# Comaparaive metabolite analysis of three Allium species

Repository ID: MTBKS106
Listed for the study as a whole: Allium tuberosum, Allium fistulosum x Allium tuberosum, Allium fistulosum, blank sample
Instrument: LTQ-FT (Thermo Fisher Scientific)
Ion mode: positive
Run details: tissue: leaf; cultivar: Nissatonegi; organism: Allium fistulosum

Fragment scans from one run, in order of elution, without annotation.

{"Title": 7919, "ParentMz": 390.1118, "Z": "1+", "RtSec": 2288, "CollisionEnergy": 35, "moz": [164.071, 282.208, 307.983, 321.995, 324.797, 334.106, 343.334, 344.011, 344.894, 345.743, 349.334, 362.339, 366.761, 371.169, 372.271, 373.205, 374.983, 375.978], "int": [235, 108, 1000, 148, 142, 182, 98, 110, 153, 117, 107, 88, 109, 219, 501, 90, 164, 151]}

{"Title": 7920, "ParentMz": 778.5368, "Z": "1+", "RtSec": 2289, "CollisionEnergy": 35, "moz": [343.001, 413.154, 416.099, 429.405, 500.321, 504.988, 518.425, 540.945, 633.170, 649.911, 665.507, 697.926, 704.905, 733.006, 742.208, 742.860, 760.551, 762.705], "int": [395, 434, 311, 293, 863, 440, 1000, 302, 440, 293, 305, 228, 264, 247, 264, 233, 718, 354]}

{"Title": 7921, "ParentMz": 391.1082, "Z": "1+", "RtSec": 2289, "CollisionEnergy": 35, "moz": [149.116, 317.232, 333.092, 344.277, 344.975, 347.142, 348.160, 350.174, 353.001, 355.068, 363.954, 370.391, 372.298, 373.208, 375.062, 376.104, 381.675, 382.301], "int": [1000, 276, 268, 253, 690, 254, 306, 246, 480, 778, 228, 356, 860, 706, 503, 708, 438, 539]}

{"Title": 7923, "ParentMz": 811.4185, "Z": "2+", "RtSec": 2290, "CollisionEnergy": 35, "moz": [666.087, 679.788, 680.523, 722.709, 736.601, 737.481, 788.095, 789.023, 793.125, 793.978, 801.623, 994.388, 1065.511, 1066.520, 1164.483, 1165.540, 1221.527, 1222.576], "int": [123, 254, 291, 109, 1000, 194, 159, 48, 68, 55, 56, 39, 66, 47, 153, 84, 69, 49]}

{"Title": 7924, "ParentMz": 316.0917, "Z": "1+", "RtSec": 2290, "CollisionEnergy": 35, "moz": [133.133, 176.086, 176.889, 215.842, 261.040, 271.265, 272.011, 272.903, 273.941, 274.978, 280.276, 287.875, 290.105, 292.778, 295.889, 298.328, 301.328, 313.980], "int": [300, 99, 92, 92, 1000, 172, 211, 452, 243, 122, 315, 214, 154, 144, 147, 969, 128, 88]}

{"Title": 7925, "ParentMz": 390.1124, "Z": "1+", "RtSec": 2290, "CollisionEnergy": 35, "moz": [164.147, 267.240, 297.975, 308.014, 312.995, 319.311, 322.043, 326.133, 330.337, 333.930, 343.225, 344.287, 346.390, 349.006, 361.406, 362.231, 372.244, 380.348], "int": [91, 82, 81, 1000, 102, 95, 203, 104, 88, 104, 76, 92, 135, 83, 99, 124, 521, 321]}

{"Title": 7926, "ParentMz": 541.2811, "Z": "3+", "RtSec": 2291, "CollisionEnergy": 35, "moz": [481.942, 491.431, 497.740, 509.728, 525.336, 526.055, 680.056, 736.527, 737.399], "int": [23, 129, 32, 104, 45, 37, 53, 1000, 62]}

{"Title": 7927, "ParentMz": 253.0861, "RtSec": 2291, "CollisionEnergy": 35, "moz": [103.092, 129.027, 150.983, 152.145, 169.083, 185.029, 197.159, 207.159, 209.136, 211.156, 235.173, 237.002, 238.123, 239.136, 244.107, 244.881], "int": [24, 146, 1000, 78, 39, 41, 47, 39, 23, 39, 108, 36, 275, 54, 28, 97]}

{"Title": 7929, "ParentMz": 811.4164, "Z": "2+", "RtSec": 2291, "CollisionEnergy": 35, "moz": [665.929, 679.804, 680.470, 722.377, 723.005, 727.580, 736.587, 737.518, 788.121, 793.206, 801.562, 994.360, 1065.487, 1066.491, 1164.519, 1165.510, 1221.562, 1222.555], "int": [84, 272, 292, 91, 87, 52, 1000, 216, 156, 66, 60, 47, 65, 53, 173, 114, 75, 50]}

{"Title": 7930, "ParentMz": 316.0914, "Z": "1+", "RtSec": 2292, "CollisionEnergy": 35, "moz": [133.005, 150.950, 177.195, 203.135, 212.036, 241.765, 245.877, 260.906, 269.180, 272.128, 273.152, 274.170, 276.123, 280.263, 283.310, 288.098, 297.239, 298.254], "int": [100, 150, 118, 99, 112, 92, 87, 813, 244, 112, 392, 108, 121, 121, 91, 158, 346, 1000]}

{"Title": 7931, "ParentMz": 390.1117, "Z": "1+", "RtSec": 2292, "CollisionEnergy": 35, "moz": [263.233, 306.274, 307.992, 322.165, 325.325, 335.128, 343.081, 344.095, 349.051, 353.150, 360.987, 362.366, 362.986, 365.070, 366.790, 371.305, 372.333, 375.952], "int": [83, 81, 1000, 178, 80, 103, 108, 209, 126, 138, 98, 135, 110, 85, 107, 134, 758, 150]}

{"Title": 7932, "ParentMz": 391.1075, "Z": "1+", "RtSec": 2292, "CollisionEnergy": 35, "moz": [149.132, 165.094, 290.816, 300.797, 308.943, 332.920, 335.012, 341.385, 345.181, 347.164, 348.210, 350.165, 355.164, 363.185, 372.360, 373.249, 375.899, 381.717], "int": [358, 429, 381, 226, 375, 247, 250, 667, 365, 279, 247, 583, 638, 308, 1000, 632, 927, 307]}

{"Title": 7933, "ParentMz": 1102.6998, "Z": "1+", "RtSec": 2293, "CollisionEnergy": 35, "moz": [339.299, 391.290, 485.301, 486.322, 504.194, 607.283, 608.308, 632.275, 647.306, 648.355, 665.231, 666.261, 892.419, 971.486, 1043.354, 1044.432, 1083.753, 1084.660], "int": [48, 45, 217, 165, 56, 85, 52, 60, 242, 213, 1000, 609, 123, 55, 84, 224, 142, 280]}

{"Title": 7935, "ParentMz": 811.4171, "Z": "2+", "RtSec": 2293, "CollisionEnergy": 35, "moz": [665.871, 666.558, 679.838, 680.504, 722.644, 727.720, 736.607, 737.480, 788.104, 788.907, 793.661, 801.773, 994.425, 1065.481, 1066.528, 1164.548, 1165.583, 1221.535], "int": [94, 80, 277, 310, 129, 55, 1000, 192, 192, 31, 84, 66, 39, 86, 35, 182, 102, 82]}

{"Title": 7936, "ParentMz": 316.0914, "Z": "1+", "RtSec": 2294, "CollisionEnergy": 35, "moz": [133.108, 134.112, 223.169, 231.163, 236.157, 241.281, 261.041, 264.957, 272.898, 274.022, 278.993, 285.823, 288.296, 293.004, 297.143, 298.129, 301.367, 304.146], "int": [131, 136, 153, 210, 139, 192, 754, 124, 332, 249, 227, 133, 338, 123, 302, 1000, 170, 189]}

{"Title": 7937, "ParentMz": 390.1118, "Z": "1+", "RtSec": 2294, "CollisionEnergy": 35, "moz": [164.211, 238.948, 297.227, 308.046, 321.932, 325.878, 343.195, 346.093, 348.986, 354.101, 361.364, 362.257, 371.211, 372.260, 374.291, 376.118, 378.122, 380.683], "int": [85, 144, 116, 1000, 213, 76, 134, 74, 91, 135, 101, 68, 331, 308, 119, 71, 121, 373]}

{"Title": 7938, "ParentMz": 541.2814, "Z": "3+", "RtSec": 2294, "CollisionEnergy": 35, "moz": [491.392, 497.703, 509.799, 525.718, 680.037, 736.607], "int": [123, 32, 91, 55, 49, 1000]}

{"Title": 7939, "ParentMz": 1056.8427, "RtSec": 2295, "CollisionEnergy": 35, "moz": [409.260, 508.367, 509.368, 650.518, 702.380, 788.512, 804.142, 853.225, 909.896, 918.636, 919.508, 920.503, 946.389, 964.515, 965.270, 990.041, 1022.663, 1036.385], "int": [376, 387, 125, 141, 131, 115, 115, 596, 274, 1000, 95, 102, 104, 169, 172, 95, 162, 244]}

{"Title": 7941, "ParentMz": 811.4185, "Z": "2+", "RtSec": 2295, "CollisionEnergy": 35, "moz": [666.136, 680.139, 681.065, 722.294, 723.098, 727.644, 736.578, 737.516, 788.117, 789.196, 793.206, 801.795, 994.377, 1065.496, 1164.545, 1165.548, 1221.573, 1222.571], "int": [117, 488, 87, 73, 67, 46, 1000, 171, 160, 37, 70, 56, 38, 71, 191, 93, 58, 41]}

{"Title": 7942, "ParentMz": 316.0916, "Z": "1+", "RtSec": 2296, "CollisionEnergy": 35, "moz": [190.184, 229.084, 231.188, 241.259, 244.124, 249.093, 250.284, 256.924, 261.084, 264.777, 270.305, 273.037, 275.152, 288.321, 297.149, 298.183, 299.962, 301.157], "int": [86, 133, 311, 131, 115, 81, 145, 215, 1000, 76, 346, 587, 297, 217, 390, 525, 233, 165]}

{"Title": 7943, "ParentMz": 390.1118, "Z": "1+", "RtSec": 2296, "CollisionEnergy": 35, "moz": [194.973, 261.186, 263.164, 284.254, 308.103, 322.152, 325.096, 326.142, 334.967, 344.695, 346.291, 348.945, 360.989, 362.798, 371.321, 372.260, 375.995, 380.668], "int": [115, 91, 95, 120, 1000, 174, 112, 167, 228, 112, 270, 300, 123, 139, 219, 395, 103, 249]}

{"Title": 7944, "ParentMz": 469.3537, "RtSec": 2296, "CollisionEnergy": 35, "moz": [335.152, 353.014, 353.978, 355.078, 356.121, 372.864, 376.866, 388.281, 409.044, 423.084, 424.961, 425.884, 428.054, 433.834, 445.349, 451.178, 452.917, 453.886], "int": [79, 134, 56, 190, 95, 66, 86, 69, 45, 86, 1000, 448, 275, 96, 65, 175, 953, 683]}

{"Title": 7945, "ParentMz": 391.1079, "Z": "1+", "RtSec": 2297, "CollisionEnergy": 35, "moz": [164.135, 252.120, 309.042, 328.392, 339.226, 341.288, 345.135, 348.021, 349.859, 364.116, 365.168, 366.911, 372.256, 373.224, 374.012, 375.166, 376.229, 376.932], "int": [293, 201, 528, 186, 188, 564, 544, 289, 297, 193, 322, 216, 1000, 955, 203, 682, 959, 238]}

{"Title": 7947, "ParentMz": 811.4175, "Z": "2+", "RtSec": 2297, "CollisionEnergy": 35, "moz": [666.079, 679.788, 680.524, 722.366, 723.114, 736.593, 737.523, 788.127, 793.230, 794.119, 801.723, 994.480, 1065.540, 1066.540, 1164.559, 1165.577, 1221.557, 1222.556], "int": [135, 262, 285, 75, 89, 1000, 199, 184, 65, 41, 77, 46, 87, 40, 156, 109, 62, 41]}

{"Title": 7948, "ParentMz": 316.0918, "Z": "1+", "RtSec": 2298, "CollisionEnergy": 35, "moz": [187.089, 195.251, 216.997, 232.055, 236.921, 258.752, 259.964, 261.039, 269.241, 270.193, 271.086, 273.171, 286.045, 288.276, 288.919, 293.038, 298.315, 301.768], "int": [129, 126, 104, 105, 145, 110, 125, 887, 81, 122, 121, 394, 185, 333, 92, 137, 1000, 91]}

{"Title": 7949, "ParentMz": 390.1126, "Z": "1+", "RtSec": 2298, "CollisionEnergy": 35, "moz": [165.127, 187.882, 291.237, 297.361, 308.072, 325.940, 333.320, 334.091, 335.043, 343.325, 344.180, 347.661, 349.150, 353.759, 372.299, 374.977, 376.068, 385.941], "int": [130, 94, 155, 94, 1000, 123, 199, 74, 120, 76, 409, 146, 98, 83, 840, 172, 204, 89]}

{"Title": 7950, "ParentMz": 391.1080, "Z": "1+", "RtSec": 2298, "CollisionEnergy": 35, "moz": [165.113, 309.094, 334.212, 335.011, 341.140, 344.899, 354.401, 355.271, 358.264, 363.237, 367.410, 372.363, 373.262, 374.290, 375.326, 376.025, 376.983, 382.443], "int": [150, 246, 114, 123, 240, 212, 120, 168, 120, 414, 121, 1000, 787, 246, 176, 488, 140, 130]}

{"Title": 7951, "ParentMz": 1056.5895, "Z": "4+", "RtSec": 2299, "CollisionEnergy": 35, "moz": [508.406, 744.458, 813.386, 852.906, 918.689, 1020.345, 1027.308, 1036.264, 1037.551, 1038.528, 1088.873, 1193.752, 1194.582, 1300.845, 1319.423, 1343.702, 1366.974, 1462.199], "int": [210, 137, 150, 169, 1000, 177, 162, 297, 191, 141, 326, 529, 163, 336, 141, 178, 196, 167]}

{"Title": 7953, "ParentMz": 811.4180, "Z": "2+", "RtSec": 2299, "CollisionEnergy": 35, "moz": [666.066, 679.841, 680.518, 722.649, 727.705, 736.605, 737.497, 788.167, 789.159, 793.552, 802.031, 1065.513, 1066.602, 1164.554, 1165.530, 1166.564, 1221.494, 1222.600], "int": [124, 292, 329, 122, 38, 1000, 195, 202, 40, 61, 42, 89, 35, 164, 88, 37, 68, 46]}

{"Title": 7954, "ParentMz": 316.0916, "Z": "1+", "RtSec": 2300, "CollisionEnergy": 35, "moz": [133.100, 240.902, 245.181, 255.028, 260.966, 262.323, 269.904, 273.168, 274.954, 287.318, 288.823, 292.965, 293.875, 297.076, 298.235, 299.069, 300.357, 307.035], "int": [490, 196, 181, 242, 900, 174, 150, 940, 656, 255, 158, 251, 214, 822, 1000, 330, 265, 356]}
